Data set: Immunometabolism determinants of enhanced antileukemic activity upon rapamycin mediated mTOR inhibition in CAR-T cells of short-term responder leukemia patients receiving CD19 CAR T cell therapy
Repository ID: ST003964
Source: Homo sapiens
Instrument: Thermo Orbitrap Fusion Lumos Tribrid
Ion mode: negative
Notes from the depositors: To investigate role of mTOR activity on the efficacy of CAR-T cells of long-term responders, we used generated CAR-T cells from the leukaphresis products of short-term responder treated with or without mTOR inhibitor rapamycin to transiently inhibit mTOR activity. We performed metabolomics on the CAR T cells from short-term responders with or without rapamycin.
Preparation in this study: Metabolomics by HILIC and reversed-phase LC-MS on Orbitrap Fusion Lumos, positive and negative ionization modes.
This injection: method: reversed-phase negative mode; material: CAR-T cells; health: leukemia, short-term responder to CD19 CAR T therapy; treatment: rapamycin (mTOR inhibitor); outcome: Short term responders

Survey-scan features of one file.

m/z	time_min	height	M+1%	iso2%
492.9926	13.64	3.3e5	-	-
328.9857	13.64	2.7e5	-	-
507.0456	13.64	2.6e5	-	-
243.0057	13.64	1.9e5	-	-
479.0517	13.64	1.7e5	-	-
437.0047	13.65	7.2e5	-	-
509.0238	13.65	6.0e5	-	-
491.0334	13.65	4.5e5	-	-
412.9863	13.65	4.4e5	-	-
493.0493	13.65	3.6e5	-	-
481.0492	13.65	3.5e5	-	-
497.0428	13.65	3.0e5	-	-
609.0382	13.65	2.7e5	-	-
477.0549	13.65	2.4e5	-	-
513.0555	13.65	2.3e5	-	-
215.0924	13.65	1.9e5	-	-
603.0086	13.65	1.9e5	-	-
472.9863	13.65	1.9e5	-	-
459.0085	13.66	6.0e5	-	-
441.0179	13.66	5.5e5	-	-
523.0209	13.66	4.6e5	-	-
475.0395	13.66	4.0e5	-	-
539.0337	13.67	4.3e5	-	-
581.0053	13.67	2.4e5	-	-
215.1652	13.69	2.5e5	-	-
524.2784	13.69	1.8e5	-	-
425.0052	13.70	6.1e5	-	-
567.0273	13.70	4.7e5	-	-
495.0455	13.70	4.0e5	-	-
455.0336	13.70	3.5e5	-	-
402.9837	13.70	2.2e5	-	-
831.5948	13.70	2.0e5	-	-
311.2230	13.71	5.7e5	-	-
299.2229	13.72	4.3e5	-	-
194.9883	13.72	1.9e5	-	-
190.9934	13.72	1.7e5	-	-
533.0424	13.73	5.4e5	-	-
471.0267	13.73	5.4e5	-	-
473.0240	13.73	5.2e5	-	-
483.0272	13.73	5.1e5	-	-
503.0335	13.73	4.2e5	-	-
487.0401	13.73	2.9e5	-	-
537.0374	13.73	2.9e5	-	-
517.0488	13.73	2.3e5	-	-
447.0641	13.73	2.3e5	-	-
609.0175	13.73	2.3e5	-	-
414.9831	13.73	2.2e5	-	-
379.0389	13.73	1.9e5	-	-
404.9988	13.74	6.1e5	-	-
436.9864	13.74	3.2e5	-	-
339.0252	13.74	2.2e5	-	-
206.9883	13.74	1.9e5	-	-
464.9985	13.75	6.6e5	-	-
282.0981	13.75	4.7e5	-	-
277.1443	13.75	3.8e5	-	-
450.9830	13.75	3.4e5	-	-
538.9954	13.75	3.0e5	-	-
627.0284	13.75	2.5e5	-	-
457.0111	13.76	7.0e5	-	-
513.0359	13.76	5.4e5	-	-
459.0272	13.76	5.3e5	-	-
476.9987	13.76	5.0e5	-	-
852.5750	13.76	2.0e5	-	-
315.2542	13.77	4.1e5	-	-
497.0609	13.77	2.9e5	-	-
474.9827	13.77	1.9e5	-	-
572.9980	13.78	1.8e5	-	-
451.0208	13.80	6.6e5	-	-
499.0205	13.80	6.5e5	-	-
283.1914	13.80	4.9e5	-	-
465.0547	13.80	3.6e5	-	-
605.0441	13.80	2.5e5	-	-
519.0462	13.80	2.4e5	-	-
327.2178	13.80	1.9e5	-	-
328.9858	13.80	1.8e5	-	-
497.0048	13.81	6.0e5	-	-
507.0079	13.81	5.3e5	-	-
543.0272	13.81	4.9e5	-	-
599.0345	13.81	3.4e5	-	-
531.0463	13.81	3.2e5	-	-
535.0398	13.81	3.0e5	-	-
625.0500	13.81	2.5e5	-	-
569.0436	13.81	2.3e5	-	-
639.0280	13.81	2.2e5	-	-
188.9978	13.81	2.1e5	-	-
545.0622	13.81	1.8e5	-	-
479.0144	13.82	6.6e5	-	-
515.0514	13.82	4.3e5	-	-
470.9887	13.82	4.1e5	-	-
545.0428	13.82	3.6e5	-	-
617.0246	13.82	3.2e5	-	-
621.0378	13.82	2.3e5	-	-
287.2228	13.82	2.1e5	-	-
176.9979	13.82	2.1e5	-	-
509.0608	13.82	2.1e5	-	-
503.0518	13.82	2.0e5	-	-
501.0177	13.83	5.2e5	-	-
686.3315	13.83	2.3e5	-	-
484.9861	13.83	1.9e5	-	-
591.0082	13.83	1.9e5	-	-
206.9883	13.83	1.8e5	-	-
549.0371	13.84	4.8e5	-	-
275.1651	13.84	4.5e5	-	-
571.0400	13.84	3.1e5	-	-
550.9951	13.84	2.7e5	-	-
603.0471	13.84	2.6e5	-	-
583.0206	13.84	2.4e5	-	-
577.0495	13.84	2.1e5	-	-
528.9924	13.84	2.0e5	-	-
531.0267	13.85	6.2e5	-	-
516.9923	13.85	2.6e5	-	-
369.2646	13.85	1.9e5	-	-
511.0204	13.86	7.0e5	-	-
549.0171	13.86	6.2e5	-	-
489.0174	13.86	6.0e5	-	-
444.9926	13.86	5.0e5	-	-
475.0016	13.86	4.8e5	-	-
539.0147	13.86	4.7e5	-	-
515.0330	13.86	4.3e5	-	-
502.9952	13.86	4.2e5	-	-
555.0275	13.86	4.2e5	-	-
477.0370	13.86	4.0e5	-	-
525.0364	13.86	3.8e5	-	-
523.0397	13.86	3.7e5	-	-
482.9890	13.86	3.6e5	-	-
557.0048	13.86	3.4e5	-	-
575.0530	13.86	2.8e5	-	-
581.0050	13.86	2.8e5	-	-
595.0401	13.86	2.8e5	-	-
529.0671	13.86	2.4e5	-	-
641.0239	13.86	2.4e5	-	-
469.0111	13.86	6.8e5	-	-
529.0109	13.86	6.1e5	-	-
517.0108	13.86	6.0e5	-	-
487.0016	13.86	4.8e5	-	-
563.0527	13.86	2.9e5	-	-
675.0460	13.86	2.1e5	-	-
486.9829	13.86	2.0e5	-	-
130.9925	13.86	2.0e5	-	-
521.0239	13.87	4.8e5	-	-
585.0179	13.87	4.6e5	-	-
390.9823	13.87	2.6e5	-	-
514.9952	13.88	3.9e5	-	-
506.9889	13.88	3.0e5	-	-
607.0599	13.88	1.8e5	-	-
541.0115	13.89	4.7e5	-	-
607.0211	13.89	3.4e5	-	-
422.9898	13.89	3.4e5	-	-
547.0582	13.90	4.0e5	-	-
555.0461	13.90	2.9e5	-	-
525.0555	13.90	2.8e5	-	-
635.0149	13.90	2.3e5	-	-
519.0459	13.90	2.2e5	-	-
273.1342	13.90	2.2e5	-	-
561.0173	13.91	4.3e5	-	-
291.1603	13.91	3.8e5	-	-
553.0303	13.91	3.7e5	-	-
145.0506	13.91	1.8e5	-	-
315.2543	13.92	3.8e5	-	-
518.9890	13.92	3.0e5	-	-
609.0172	13.92	2.9e5	-	-
583.0012	13.93	3.4e5	-	-
545.0048	13.94	4.7e5	-	-
543.0463	13.94	4.1e5	-	-
613.0302	13.94	2.8e5	-	-
462.9828	13.94	2.3e5	-	-
552.9918	13.94	2.1e5	-	-
244.9847	13.94	1.8e5	-	-
454.9954	13.96	4.6e5	-	-
536.9985	13.96	2.4e5	-	-
238.9945	13.96	2.2e5	-	-
539.0524	13.96	2.0e5	-	-
603.0080	13.97	3.2e5	-	-
548.9985	13.97	3.1e5	-	-
584.9975	13.97	2.3e5	-	-
378.9820	13.97	1.9e5	-	-
490.9949	13.98	5.1e5	-	-
325.2386	13.98	3.9e5	-	-
333.9262	13.98	3.6e5	-	-
581.0437	13.98	3.6e5	-	-
331.9291	13.98	3.4e5	-	-
557.0429	13.98	2.5e5	-	-
595.0011	13.98	2.5e5	-	-
438.9829	13.98	2.3e5	-	-
216.8537	13.99	2.6e5	-	-
530.9888	13.99	2.1e5	-	-
573.0369	14.00	3.8e5	-	-
571.0013	14.00	3.7e5	-	-
559.0014	14.00	2.9e5	-	-
579.0646	14.00	2.1e5	-	-
205.0092	14.00	2.1e5	-	-
541.0304	14.01	4.7e5	-	-
527.0143	14.02	6.0e5	-	-
748.5691	14.02	5.0e5	-	-
593.0240	14.02	4.0e5	-	-
591.0273	14.02	3.3e5	-	-
277.1444	14.02	2.9e5	-	-
528.9919	14.02	2.7e5	-	-
675.0462	14.02	2.3e5	-	-
607.0404	14.02	2.2e5	-	-
257.0029	14.02	2.0e5	-	-
509.0048	14.03	5.7e5	-	-
547.0013	14.03	4.7e5	-	-
581.0235	14.03	4.6e5	-	-
533.0238	14.03	4.3e5	-	-
567.0073	14.03	4.3e5	-	-
563.0330	14.03	4.2e5	-	-
589.0308	14.03	4.0e5	-	-
579.0075	14.03	3.8e5	-	-
605.0244	14.03	3.5e5	-	-
565.0307	14.03	3.2e5	-	-
545.0621	14.03	3.2e5	-	-
504.9921	14.03	3.1e5	-	-
575.0339	14.03	3.0e5	-	-
547.0404	14.03	2.9e5	-	-
667.0216	14.03	2.9e5	-	-
562.9948	14.03	2.9e5	-	-
426.9829	14.03	2.7e5	-	-
591.0080	14.03	2.7e5	-	-
494.9890	14.03	2.6e5	-	-
693.0370	14.03	2.5e5	-	-
505.0488	14.03	2.3e5	-	-
402.9829	14.03	2.2e5	-	-
229.0093	14.03	2.0e5	-	-
271.2277	14.03	5.3e5	-	-
615.0080	14.03	3.3e5	-	-
583.0203	14.03	2.6e5	-	-
306.9823	14.03	2.0e5	-	-
328.9038	14.03	1.7e5	-	-
283.1913	14.04	3.7e5	-	-
571.0208	14.04	3.6e5	-	-
623.0139	14.04	2.4e5	-	-
486.9826	14.04	1.9e5	-	-
472.9856	14.04	1.8e5	-	-
647.0518	14.05	2.8e5	-	-
526.9952	14.06	3.6e5	-	-
285.2070	14.07	6.9e5	-	-
623.0338	14.07	2.4e5	-	-
299.2229	14.09	2.9e5	-	-
711.0274	14.09	2.7e5	-	-
597.0556	14.09	2.6e5	-	-
683.0329	14.09	2.6e5	-	-
613.0503	14.09	2.2e5	-	-
621.0173	14.10	2.6e5	-	-
587.0342	14.10	2.4e5	-	-
595.0013	14.10	2.2e5	-	-
645.0361	14.10	1.7e5	-	-
603.0274	14.11	2.2e5	-	-
243.1601	14.11	2.0e5	-	-
631.0411	14.11	1.9e5	-	-
242.9867	14.12	5.0e5	-	-
340.9851	14.12	1.9e5	-	-
663.0253	14.12	1.9e5	-	-
551.0145	14.13	3.3e5	-	-
611.0136	14.13	2.4e5	-	-
441.0363	14.13	2.2e5	-	-
508.9854	14.13	2.0e5	-	-
118.9269	14.14	3.3e5	-	-
665.0423	14.14	3.1e5	-	-
776.5457	14.14	3.1e5	-	-
585.0370	14.14	2.3e5	-	-
649.0317	14.14	2.2e5	-	-
593.0044	14.14	2.1e5	-	-
331.0198	14.14	1.7e5	-	-
190.9935	14.14	1.7e5	-	-
591.0468	14.16	1.9e5	-	-
143.0714	14.16	1.8e5	-	-
421.0295	14.16	1.6e5	-	-
297.1531	14.17	6.4e5	-	-
599.0139	14.18	3.3e5	-	-
641.0237	14.18	2.8e5	-	-
605.0245	14.18	2.5e5	-	-
216.9895	14.18	2.2e5	-	-
715.0387	14.18	2.1e5	-	-
194.9058	14.18	1.8e5	-	-
383.2803	14.19	4.6e5	-	-
647.0151	14.19	2.9e5	-	-
675.0463	14.19	2.9e5	-	-
269.2121	14.19	2.7e5	-	-
569.0042	14.19	2.3e5	-	-
484.9855	14.19	2.2e5	-	-
552.9917	14.19	2.1e5	-	-
266.1512	14.19	1.6e5	-	-
631.0199	14.20	2.4e5	-	-
635.0144	14.20	2.0e5	-	-
589.0111	14.21	2.9e5	-	-
540.9919	14.21	2.4e5	-	-
290.9381	14.22	2.9e5	-	-
286.9439	14.23	7.3e5	-	-
465.0358	14.23	2.1e5	-	-
679.0571	14.24	2.2e5	-	-
625.0503	14.25	2.1e5	-	-
223.0284	14.26	4.6e5	-	-
669.0174	14.27	2.5e5	-	-
743.0338	14.27	1.7e5	-	-
407.0326	14.27	1.6e5	-	-
701.0239	14.28	2.0e5	-	-
609.0377	14.28	3.1e5	-	-
355.2854	14.28	3.0e5	-	-
581.0044	14.28	2.4e5	-	-
637.0108	14.28	2.3e5	-	-
541.0496	14.28	1.7e5	-	-
572.9978	14.30	2.8e5	-	-
329.1607	14.31	1.9e5	-	-
265.0102	14.31	1.9e5	-	-
117.0193	14.31	1.7e5	-	-
118.9264	14.32	3.2e5	-	-
609.0172	14.32	2.9e5	-	-
649.0320	14.32	1.9e5	-	-
194.9058	14.32	1.7e5	-	-
560.9979	14.33	2.7e5	-	-
518.9890	14.33	1.9e5	-	-
102.9336	14.33	1.6e5	-	-
805.5788	14.34	5.2e5	-	-
591.0083	14.34	2.4e5	-	-
613.0108	14.34	2.2e5	-	-
657.0561	14.34	1.9e5	-	-
853.5791	14.34	1.8e5	-	-
190.9936	14.34	1.8e5	-	-
186.9988	14.34	1.5e5	-	-
502.2939	14.35	3.8e5	-	-
552.9917	14.35	1.6e5	-	-
528.2732	14.36	5.9e5	-	-
260.9162	14.36	1.7e5	-	-
475.0398	14.36	1.7e5	-	-
541.0498	14.36	1.7e5	-	-
297.2436	14.37	5.8e5	-	-
371.2801	14.37	4.1e5	-	-
421.0296	14.37	1.7e5	-	-
190.9285	14.38	5.2e5	-	-
118.9263	14.38	3.2e5	-	-
725.0425	14.38	2.5e5	-	-
235.9261	14.38	1.7e5	-	-
395.0331	14.38	1.7e5	-	-
146.9386	14.39	3.2e5	-	-
609.0376	14.39	2.1e5	-	-
550.9952	14.39	2.0e5	-	-
353.2698	14.40	3.5e5	-	-
588.3310	14.40	2.2e5	-	-
623.0339	14.40	1.9e5	-	-
412.9868	14.40	1.7e5	-	-
697.0478	14.42	2.2e5	-	-
173.9262	14.43	3.9e5	-	-
129.9363	14.43	3.2e5	-	-
625.0502	14.43	1.9e5	-	-
625.0114	14.43	1.8e5	-	-
749.5759	14.43	1.5e5	-	-
194.9243	14.44	2.8e5	-	-
341.2698	14.45	4.1e5	-	-
373.1865	14.45	1.8e5	-	-
307.0188	14.45	1.6e5	-	-
535.0399	14.45	1.6e5	-	-
271.1187	14.45	1.6e5	-	-
605.0044	14.46	2.5e5	-	-
641.0239	14.46	1.9e5	-	-
503.0339	14.46	1.8e5	-	-
421.0298	14.46	1.8e5	-	-
375.0260	14.46	1.8e5	-	-
627.0277	14.47	2.1e5	-	-
635.0151	14.48	1.8e5	-	-
118.9267	14.49	3.2e5	-	-
311.2230	14.50	2.5e5	-	-
853.5788	14.50	2.1e5	-	-
389.0227	14.50	2.0e5	-	-
707.0523	14.50	1.7e5	-	-
829.5784	14.51	4.8e5	-	-
773.5815	14.51	1.8e5	-	-
329.1608	14.51	1.8e5	-	-
187.0976	14.51	1.7e5	-	-
587.0348	14.51	1.6e5	-	-
315.1451	14.51	1.5e5	-	-
416.3386	14.52	2.4e5	-	-
605.0252	14.52	1.9e5	-	-
504.9921	14.54	1.7e5	-	-
492.9924	14.54	1.7e5	-	-
701.0234	14.54	1.6e5	-	-
750.5421	14.55	3.1e5	-	-
639.0279	14.55	2.2e5	-	-
118.9265	14.56	3.1e5	-	-
540.9921	14.56	1.5e5	-	-
315.2541	14.56	1.5e5	-	-
328.9039	14.56	1.4e5	-	-
192.9288	14.57	6.6e5	-	-
146.9233	14.57	4.5e5	-	-
186.9988	14.57	1.7e5	-	-
625.0111	14.57	1.6e5	-	-
831.5945	14.58	4.1e5	-	-
621.0374	14.58	2.6e5	-	-
572.9981	14.58	2.2e5	-	-
317.1607	14.58	2.0e5	-	-
411.3120	14.58	1.9e5	-	-
647.0515	14.58	1.9e5	-	-
571.0017	14.58	1.8e5	-	-
473.0430	14.58	1.6e5	-	-
757.0470	14.58	1.6e5	-	-
178.9933	14.58	1.5e5	-	-
165.0409	14.59	5.0e5	-	-
856.6029	14.59	2.6e5	-	-
553.0308	14.59	2.2e5	-	-
173.0031	14.59	2.2e5	-	-
